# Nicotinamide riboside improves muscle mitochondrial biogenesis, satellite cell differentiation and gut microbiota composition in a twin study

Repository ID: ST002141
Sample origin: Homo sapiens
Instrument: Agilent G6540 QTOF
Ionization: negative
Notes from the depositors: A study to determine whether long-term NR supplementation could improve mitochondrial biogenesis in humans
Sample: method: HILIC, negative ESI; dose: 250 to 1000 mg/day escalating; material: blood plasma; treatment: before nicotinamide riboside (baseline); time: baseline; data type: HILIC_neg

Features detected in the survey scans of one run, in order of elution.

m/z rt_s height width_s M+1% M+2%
602.999 90 1.1e3 12 - -
687.002 90 1.1e3 23 - -
556.990 90 1.0e3 4 - -
312.990 90 9.9e2 6 - -
612.996 90 9.9e2 6 - -
364.999 90 9.0e2 7 - -
498.994 90 9.0e2 4 - -
728.997 90 8.9e2 8 - -
621.005 90 8.7e2 6 - -
758.999 90 8.4e2 12 - -
546.219 90 1.2e3 2 - -
540.995 90 1.1e3 13 - -
531.002 90 1.0e3 11 - -
632.998 90 1.0e3 10 - -
560.998 90 9.8e2 32 - -
803.007 90 9.6e2 31 - -
657.002 90 9.2e2 28 - -
478.994 90 9.1e2 5 - -
542.993 90 8.1e2 16 - -
394.992 91 1.2e3 20 - -
522.997 91 1.1e3 20 - -
512.999 91 1.0e3 32 - -
773.004 91 9.5e2 10 47 -
462.996 91 9.5e2 9 - -
496.994 91 8.6e2 7 - -
302.993 91 8.2e2 5 - -
290.987 91 7.9e2 6 - -
314.988 91 1.1e3 5 - -
715.003 91 1.1e3 48 - -
610.997 91 1.1e3 23 - -
605.001 91 1.1e3 44 - -
779.007 91 9.1e2 20 - -
222.765 91 9.1e2 4 - -
645.002 91 8.9e2 19 - -
354.995 91 8.9e2 4 - -
392.988 92 1.1e3 10 - -
482.996 92 1.1e3 56 - -
555.000 92 1.0e3 10 - -
599.003 92 9.9e2 26 - -
412.992 92 9.4e2 13 - -
430.997 92 9.2e2 19 - -
643.000 92 8.9e2 18 - -
675.001 92 8.8e2 27 - -
841.005 92 8.4e2 41 - -
528.992 92 7.8e2 9 - -
678.996 93 1.0e3 10 - -
720.999 93 9.5e2 29 - -
769.009 93 9.3e2 8 - -
332.995 93 8.8e2 7 - -
781.000 93 8.4e2 26 - -
623.000 93 1.2e3 49 - -
634.997 93 1.0e3 28 - -
573.000 93 9.1e2 9 - -
615.005 93 8.6e2 6 - -
577.003 93 8.3e2 4 - -
256.987 93 8.3e2 10 - -
386.995 93 8.2e2 9 - -
811.002 93 7.7e2 12 - -
414.993 94 1.0e3 7 - -
448.993 94 9.3e2 4 - -
524.990 94 8.9e2 9 - -
292.988 94 7.9e2 23 - -
505.001 94 1.1e3 21 - -
262.994 94 9.9e2 51 - -
279.039 95 1.2e3 3 - -
420.995 95 1.1e3 17 - -
657.013 95 8.7e2 6 - -
360.996 95 8.5e2 13 - -
647.007 95 8.4e2 15 - -
500.996 96 1.1e3 12 - -
617.002 96 9.9e2 30 - -
394.987 96 8.9e2 4 - -
478.996 96 8.6e2 11 - -
372.999 96 1.2e3 8 - -
436.998 96 1.0e3 10 - -
316.990 96 1.0e3 6 - -
364.995 96 9.2e2 4 - -
392.993 96 8.4e2 7 - -
346.997 96 7.8e2 18 - -
519.002 97 1.0e3 18 - -
587.006 97 9.6e2 11 - -
1033.994 97 9.4e2 19 - -
625.001 97 8.6e2 28 - -
367.002 97 8.6e2 10 - -
119.036 97 8.0e2 12 - -
398.995 97 9.8e2 12 - -
665.000 97 9.0e2 43 - -
692.996 97 8.0e2 20 - -
744.996 97 8.0e2 6 - -
384.997 99 1.0e3 7 - -
777.005 99 9.2e2 29 - -
426.996 99 8.0e2 8 - -
695.004 99 9.1e2 26 - -
851.009 99 8.5e2 9 - -
352.992 99 7.9e2 7 - -
492.994 99 7.7e2 5 - -
444.990 100 1.0e3 16 - -
594.993 100 8.9e2 24 - -
697.000 100 8.6e2 6 - -
603.007 100 8.4e2 9 - -
405.002 100 8.2e2 8 - -
434.995 101 1.1e3 15 - -
450.995 101 1.0e3 4 - -
550.997 101 1.0e3 28 - -
761.000 101 8.8e2 16 - -
352.993 101 8.5e2 26 - -
873.004 101 7.7e2 33 - -
731.002 101 1.1e3 19 - -
318.992 101 9.3e2 7 - -
588.996 101 8.9e2 33 - -
799.002 101 8.4e2 20 - -
793.004 101 8.0e2 23 - -
554.999 102 1.0e3 28 - -
533.002 102 8.9e2 12 - -
668.998 102 8.7e2 9 - -
661.000 102 8.6e2 10 - -
470.996 102 1.2e3 28 - -
464.999 102 1.1e3 31 - -
598.993 102 9.1e2 9 - -
388.996 102 8.7e2 13 - -
679.003 102 7.7e2 13 - -
418.998 103 1.1e3 4 - -
795.005 103 9.5e2 26 - -
504.997 103 9.5e2 6 - -
382.998 103 9.1e2 22 - -
446.999 103 8.8e2 18 - -
362.992 104 1.1e3 20 - -
593.000 104 1.0e3 52 - -
320.999 104 8.6e2 12 - -
496.995 104 7.7e2 18 - -
753.003 104 7.7e2 48 - -
342.989 104 9.9e2 17 - -
476.278 104 8.5e2 2 - -
703.001 104 7.7e2 17 - -
300.993 105 1.1e3 18 - -
463.001 105 1.1e3 9 - -
338.995 105 1.0e3 33 - -
663.001 105 8.0e2 6 - -
436.993 105 8.0e2 7 - -
392.990 105 8.8e2 19 - -
448.993 105 8.7e2 12 - -
743.014 105 8.6e2 6 - -
602.997 105 8.4e2 7 - -
366.999 105 7.8e2 8 - -
384.994 106 1.0e3 12 - -
547.000 106 1.0e3 2 - -
396.998 106 8.7e2 17 - -
526.998 106 7.7e2 7 - -
629.003 107 9.6e2 21 - -
424.995 107 9.4e2 4 - -
607.000 107 8.9e2 6 - -
386.995 107 8.8e2 10 - -
696.998 107 8.4e2 7 - -
809.005 107 8.0e2 60 - -
677.003 107 1.0e3 33 - -
288.996 107 8.1e2 7 - -
556.999 108 9.4e2 17 - -
481.003 108 9.0e2 5 - -
380.993 108 9.0e2 2 - -
713.003 108 8.7e2 10 - -
452.995 108 8.6e2 7 - -
620.999 108 8.5e2 15 - -
404.994 108 8.6e2 11 - -
302.989 108 8.3e2 15 - -
471.006 109 1.1e3 2 - -
462.997 109 9.9e2 9 - -
742.999 109 8.7e2 39 - -
682.999 109 8.0e2 29 - -
410.995 110 9.6e2 34 - -
911.004 110 8.4e2 28 - -
694.994 110 8.1e2 5 - -
442.993 110 7.9e2 35 - -
539.002 110 7.9e2 5 - -
502.996 110 9.4e2 35 - -
549.004 110 9.1e2 17 - -
478.994 110 9.0e2 9 - -
442.998 110 8.5e2 13 - -
657.001 110 8.2e2 8 - -
735.002 110 7.7e2 31 - -
372.994 111 1.1e3 9 - -
398.999 111 1.1e3 7 - -
334.993 111 1.0e3 12 - -
306.998 111 1.0e3 12 - -
530.997 111 9.6e2 20 - -
468.991 111 9.3e2 6 - -
254.989 111 8.4e2 18 - -
635.006 111 8.2e2 10 - -
671.002 111 8.1e2 6 - -
805.002 111 7.9e2 16 - -
606.999 111 7.9e2 12 - -
414.998 112 1.2e3 12 - -
396.994 112 1.2e3 6 - -
444.993 112 1.1e3 26 - -
603.000 112 1.0e3 10 - -
540.998 112 9.5e2 15 - -
719.004 112 9.5e2 21 - -
765.004 112 9.3e2 12 - -
480.993 112 9.3e2 6 - -
428.994 112 8.4e2 33 - -
316.993 112 8.3e2 12 - -
542.997 112 8.2e2 20 - -
705.001 112 8.0e2 40 49 -
314.995 112 1.2e3 7 - -
440.996 112 1.1e3 63 - -
430.999 112 9.7e2 7 - -
497.004 112 8.6e2 12 - -
644.999 112 8.1e2 19 - -
457.000 112 7.9e2 8 - -
526.997 113 1.1e3 13 - -
540.992 113 1.0e3 13 - -
512.997 113 1.0e3 14 - -
417.002 113 9.9e2 3 - -
532.997 113 9.4e2 14 - -
629.001 113 9.2e2 20 - -
515.002 113 8.9e2 9 - -
691.003 113 8.6e2 15 - -
421.001 113 7.9e2 5 - -
418.996 113 1.1e3 18 - -
561.000 113 9.2e2 12 - -
568.999 113 8.5e2 21 - -
769.009 113 8.0e2 20 - -
823.006 113 7.8e2 29 - -
839.007 113 7.7e2 12 - -
226.994 114 1.2e3 33 - -
458.993 114 1.2e3 45 - -
368.991 114 1.1e3 13 - -
500.995 114 1.0e3 21 - -
466.998 114 1.0e3 5 - -
632.999 114 9.8e2 10 - -
680.999 114 9.4e2 22 - -
426.991 114 9.2e2 13 - -
783.009 114 8.3e2 49 42 -
693.005 114 8.3e2 12 - -
587.003 114 8.1e2 10 - -
510.993 114 7.9e2 11 - -
386.989 115 1.1e3 12 - -
550.990 115 1.0e3 9 - -
712.996 115 9.6e2 12 - -
450.997 115 9.4e2 19 - -
572.998 115 8.9e2 17 - -
119.036 115 8.0e2 28 - -
312.994 115 1.0e3 15 - -
446.992 115 1.0e3 9 - -
420.995 115 1.0e3 8 - -
717.000 115 8.7e2 20 - -
678.998 115 8.7e2 5 - -
559.004 115 8.4e2 4 - -
470.996 116 1.2e3 15 - -
583.000 116 1.0e3 53 - -
721.004 116 9.3e2 18 - -
436.996 116 9.0e2 10 - -
424.995 116 9.0e2 6 - -
440.993 116 8.7e2 7 - -
767.009 116 8.3e2 5 - -
611.003 116 8.1e2 22 - -
414.993 116 8.0e2 4 - -
600.998 116 7.9e2 12 - -
468.995 116 1.0e3 7 - -
426.988 116 9.9e2 8 - -
481.002 116 9.6e2 6 - -
709.002 116 9.5e2 24 - -
578.997 116 8.4e2 7 - -
674.994 116 8.0e2 4 - -
436.993 117 1.1e3 17 - -
657.004 117 1.0e3 4 - -
505.002 117 1.0e3 6 - -
368.986 117 9.5e2 5 - -
434.999 117 9.4e2 11 - -
694.997 117 8.0e2 6 - -
595.002 118 9.7e2 17 - -
620.999 118 8.8e2 15 - -
590.996 118 8.4e2 18 - -
462.990 118 1.1e3 5 - -
494.992 118 9.1e2 20 - -
342.986 118 8.2e2 6 - -
490.996 119 1.2e3 59 - -
492.997 119 1.1e3 36 - -
488.996 119 1.1e3 38 - -
383.000 119 9.8e2 9 - -
655.001 119 9.0e2 26 - -
647.000 119 8.3e2 42 - -
250.994 119 7.7e2 4 - -
604.998 119 1.0e3 28 - -
228.991 119 9.5e2 26 - -
368.994 119 9.2e2 3 - -
584.999 119 8.6e2 18 - -
757.008 119 8.3e2 18 - -
398.996 119 8.1e2 5 - -
536.999 120 9.4e2 22 - -
430.996 120 9.0e2 24 - -
456.990 120 8.7e2 7 - -
919.001 120 8.6e2 10 - -
543.003 120 8.6e2 8 - -
364.997 120 8.1e2 15 - -
819.003 120 7.9e2 34 - -
450.994 121 1.0e3 45 - -
634.994 121 9.5e2 9 - -
661.001 121 8.3e2 15 - -
699.009 121 8.3e2 15 - -
415.002 121 8.1e2 4 - -
259.000 121 7.8e2 13 - -
566.997 121 1.1e3 20 - -
436.997 121 1.0e3 4 - -
388.997 121 1.0e3 14 - -
230.990 121 8.8e2 7 - -
673.002 121 8.4e2 45 - -
501.005 121 8.3e2 6 - -
346.995 121 7.9e2 18 - -
761.008 121 7.9e2 19 - -
779.006 121 7.7e2 46 - -
498.998 122 1.0e3 13 - -
424.991 122 9.4e2 4 - -
701.000 122 9.4e2 16 - -
478.997 122 8.3e2 15 - -
510.998 123 8.9e2 4 - -
631.001 123 8.8e2 17 - -
551.000 123 8.7e2 7 - -
825.003 123 8.4e2 24 - -
601.006 123 8.3e2 6 - -
802.992 123 7.9e2 4 - -
714.994 123 7.9e2 7 - -
767.002 123 7.7e2 20 - -
518.992 123 1.0e3 5 - -
274.995 123 9.4e2 13 - -
294.992 123 8.1e2 4 - -
817.008 123 8.0e2 6 - -
508.989 124 9.8e2 11 - -
729.005 124 9.6e2 66 - -
414.999 124 9.0e2 20 - -
612.999 124 8.8e2 10 - -
603.005 124 7.7e2 5 - -
332.998 124 1.0e3 30 - -
540.990 124 9.6e2 5 - -
477.000 124 9.3e2 6 - -
576.999 124 8.7e2 10 - -
626.996 124 8.7e2 15 - -
556.996 124 8.4e2 15 - -
895.010 124 7.8e2 3 - -
632.996 125 1.0e3 12 - -
300.995 125 9.3e2 7 - -
302.988 125 8.3e2 10 - -
925.011 125 8.0e2 45 - -
388.990 125 7.8e2 6 - -
446.991 125 7.7e2 12 - -
532.998 126 1.2e3 9 - -
306.997 126 1.0e3 12 - -
456.993 126 9.3e2 10 - -
641.003 126 9.0e2 12 - -
455.001 126 8.8e2 10 - -
671.004 126 8.6e2 28 - -
402.996 126 7.7e2 13 - -
356.998 126 1.1e3 9 - -
384.992 126 1.0e3 23 - -
400.999 126 1.0e3 10 - -
656.998 126 8.1e2 13 - -
619.005 126 7.9e2 13 - -
386.992 127 8.8e2 15 - -
342.988 127 8.2e2 4 - -
452.997 127 1.2e3 18 - -
519.001 127 1.0e3 9 - -
574.995 127 9.4e2 26 - -
514.998 127 9.2e2 18 - -
336.994 127 8.6e2 4 - -
506.992 127 8.4e2 24 - -
462.991 127 8.1e2 2 - -
360.993 128 1.0e3 9 - -
318.990 128 9.6e2 9 - -
538.994 128 9.5e2 13 - -
847.008 128 9.1e2 29 - -
751.001 128 8.6e2 20 - -
422.994 129 9.7e2 6 - -
372.995 129 9.4e2 13 - -
283.000 129 8.2e2 4 - -
350.991 129 1.1e3 24 - -
602.995 129 9.1e2 14 - -
256.988 129 8.7e2 13 - -
524.994 129 8.0e2 6 - -
246.982 129 8.0e2 6 - -
649.001 130 1.0e3 21 - -
496.997 130 1.0e3 18 - -
474.990 130 1.0e3 18 - -
236.981 130 1.0e3 13 - -
495.000 130 9.0e2 14 - -
699.000 130 8.5e2 23 - -
620.993 130 8.4e2 2 - -
466.998 130 1.1e3 17 - -
362.994 130 9.6e2 18 - -
400.993 130 9.3e2 9 - -
537.004 130 9.1e2 10 - -
528.998 130 8.7e2 17 - -
394.992 130 8.5e2 9 - -
810.997 130 8.1e2 6 - -
845.008 130 8.0e2 19 - -
334.990 130 7.9e2 17 - -
340.992 131 9.7e2 5 - -
296.997 131 9.5e2 14 - -
426.991 131 7.9e2 9 - -
749.002 131 7.8e2 7 - -
338.997 132 1.1e3 8 - -
513.000 132 1.0e3 20 - -
